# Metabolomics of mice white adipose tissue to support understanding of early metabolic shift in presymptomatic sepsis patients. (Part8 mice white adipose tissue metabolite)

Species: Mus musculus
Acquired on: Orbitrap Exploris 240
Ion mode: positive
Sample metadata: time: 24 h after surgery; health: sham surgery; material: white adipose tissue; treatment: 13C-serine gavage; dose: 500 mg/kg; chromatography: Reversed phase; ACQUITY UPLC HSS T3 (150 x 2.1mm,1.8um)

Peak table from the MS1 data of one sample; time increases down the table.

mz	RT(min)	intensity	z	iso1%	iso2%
239.200	8.16	2.1e5	-	-	-
573.351	8.16	1.5e5	-	-	-
193.122	8.16	1.4e5	-	-	-
272.258	8.16	1.1e5	-	-	-
299.162	8.16	1.1e5	-	-	-
137.132	8.16	9.7e4	-	-	-
195.174	8.16	7.9e4	-	-	-
120.102	8.17	1.2e5	-	-	-
247.227	8.17	1.1e5	-	-	-
195.102	8.17	1.1e5	-	-	-
281.211	8.17	9.8e4	-	-	-
139.112	8.17	9.3e4	-	-	-
387.193	8.18	4.5e5	-	-	-
182.009	8.18	2.4e5	-	-	-
233.190	8.18	1.2e5	-	-	-
313.237	8.18	1.0e5	-	-	-
193.195	8.18	1.0e5	-	-	-
98.079	8.18	6.8e4	-	-	-
211.206	8.19	1.4e5	-	-	-
100.112	8.20	1.3e5	-	-	-
197.190	8.20	1.1e5	-	-	-
282.279	8.20	7.8e4	-	-	-
311.128	8.22	6.1e5	-	-	-
223.075	8.22	3.3e5	-	-	-
252.172	8.22	3.2e5	-	-	-
115.039	8.22	1.1e5	-	-	-
98.096	8.22	1.1e5	-	-	-
111.080	8.22	8.9e4	-	-	-
280.162	8.22	8.9e4	-	-	-
267.268	8.22	8.4e4	-	-	-
356.186	8.23	2.7e5	-	-	-
363.099	8.23	1.7e5	-	-	-
99.044	8.23	9.7e4	-	-	-
399.236	8.23	9.5e4	-	-	-
291.253	8.23	9.2e4	-	-	-
230.248	8.24	5.3e5	-	-	-
129.127	8.24	3.2e5	-	-	-
217.162	8.24	2.8e5	-	-	-
83.060	8.24	1.5e5	-	-	-
177.055	8.25	7.9e5	-	-	-
251.128	8.25	4.3e5	-	-	-
203.143	8.25	3.7e5	-	-	-
217.143	8.25	2.4e5	-	-	-
237.079	8.25	1.8e5	-	-	-
137.096	8.25	1.0e5	-	-	-
733.955	8.25	9.0e4	-	-	-
645.902	8.26	6.6e5	-	-	-
263.081	8.26	4.1e5	-	-	-
342.170	8.26	2.8e5	-	-	-
113.096	8.26	1.2e5	-	-	-
115.039	8.26	1.0e5	-	-	-
233.060	8.26	9.8e4	-	-	-
548.504	8.26	9.6e4	-	-	-
565.567	8.26	8.9e4	-	-	-
304.300	8.27	6.9e5	1	21	-
229.143	8.27	6.4e5	-	-	-
558.351	8.27	3.7e5	-	-	-
243.195	8.27	3.1e5	-	-	-
99.008	8.27	2.8e5	-	-	-
343.209	8.27	2.0e5	-	-	-
296.220	8.27	1.7e5	-	-	-
174.128	8.27	1.6e5	-	-	-
298.877	8.27	1.2e5	-	-	-
225.061	8.28	7.8e5	-	-	-
447.283	8.28	6.6e5	-	-	-
298.082	8.28	6.5e5	-	-	-
430.888	8.28	4.7e5	-	-	-
299.078	8.28	4.2e5	-	-	-
432.885	8.28	4.0e5	-	-	-
288.253	8.28	4.0e5	-	-	-
225.043	8.28	2.3e5	-	-	-
452.870	8.28	1.9e5	-	-	-
434.882	8.28	1.6e5	-	-	-
175.090	8.28	1.0e5	-	-	-
281.210	8.28	8.7e4	-	-	-
268.227	8.29	7.4e5	1	20	-
744.453	8.29	6.0e5	-	-	-
788.479	8.29	4.8e5	-	-	-
425.270	8.29	4.0e5	-	-	-
832.505	8.29	3.8e5	-	-	-
700.426	8.30	5.6e5	-	-	-
656.400	8.30	4.8e5	-	-	-
251.200	8.30	2.9e5	-	-	-
290.209	8.30	2.0e5	-	-	-
480.297	8.30	1.1e5	-	-	-
285.242	8.30	1.1e5	-	-	-
325.201	8.31	6.8e5	-	-	-
337.271	8.31	3.6e5	-	-	-
711.440	8.31	2.8e5	2	92	-
733.452	8.31	1.9e5	-	-	-
281.247	8.31	1.3e5	-	-	-
84.081	8.31	1.1e5	-	-	-
364.834	8.31	1.0e5	-	-	-
689.427	8.33	4.7e5	2	80	-
185.154	8.33	4.6e5	-	-	-
567.364	8.33	3.8e5	-	-	-
167.143	8.33	3.6e5	-	-	-
149.132	8.33	2.4e5	-	-	-
279.195	8.33	2.3e5	-	-	-
315.289	8.33	1.2e5	-	-	-
